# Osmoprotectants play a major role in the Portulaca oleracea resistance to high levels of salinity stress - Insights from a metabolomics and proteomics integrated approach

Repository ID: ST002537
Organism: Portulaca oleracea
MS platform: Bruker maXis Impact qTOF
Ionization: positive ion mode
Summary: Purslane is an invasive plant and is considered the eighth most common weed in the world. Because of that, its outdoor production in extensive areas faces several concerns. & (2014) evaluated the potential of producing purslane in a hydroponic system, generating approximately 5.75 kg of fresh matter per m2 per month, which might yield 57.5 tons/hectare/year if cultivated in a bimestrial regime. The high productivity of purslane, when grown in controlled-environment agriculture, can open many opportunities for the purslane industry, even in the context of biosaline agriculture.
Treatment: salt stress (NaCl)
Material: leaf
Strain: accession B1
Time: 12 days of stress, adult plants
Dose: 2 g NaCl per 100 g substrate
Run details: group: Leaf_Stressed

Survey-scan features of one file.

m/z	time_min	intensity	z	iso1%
291.196	1.09	3.1e3	-	-
1082.573	1.13	2.6e3	3	146
934.537	1.13	4.6e3	1	51
1076.899	1.14	3.3e3	3	193
318.300	1.16	6.5e3	1	19
325.144	1.16	3.3e3	1	30
371.163	1.16	2.6e3	-	-
742.473	1.19	8.2e3	1	45
758.468	1.19	8.0e3	1	42
763.419	1.19	7.8e3	1	45
745.413	1.21	1.2e4	1	45
747.428	1.21	1.1e4	1	47
353.269	1.21	6.9e3	1	26
553.277	1.21	6.0e3	1	32
761.388	1.21	4.6e3	1	38
793.413	1.21	3.7e3	1	51
772.484	1.22	1.5e4	1	52
777.439	1.22	1.3e4	1	49
537.303	1.22	9.5e3	1	35
532.348	1.22	2.9e3	1	29
740.457	1.23	6.1e3	1	49
285.335	1.23	3.0e3	-	-
760.482	1.25	3.4e3	1	35
765.434	1.26	2.6e3	1	62
1039.834	1.27	4.3e3	1	21
1039.583	1.27	3.8e3	2	93
749.442	1.28	3.8e3	1	39
774.497	1.28	4.4e3	1	43
779.452	1.28	3.6e3	1	53
383.259	1.28	2.7e3	1	39
539.319	1.28	2.5e3	-	-
619.434	1.31	5.1e3	1	40
618.429	1.32	6.4e3	-	-
409.275	1.33	1.2e4	1	31
431.256	1.33	3.6e3	1	35
717.419	1.34	3.7e3	1	46
712.461	1.34	2.7e3	1	42
569.382	1.36	3.8e3	-	-
633.415	1.37	3.8e3	1	44
583.415	1.38	1.3e4	1	52
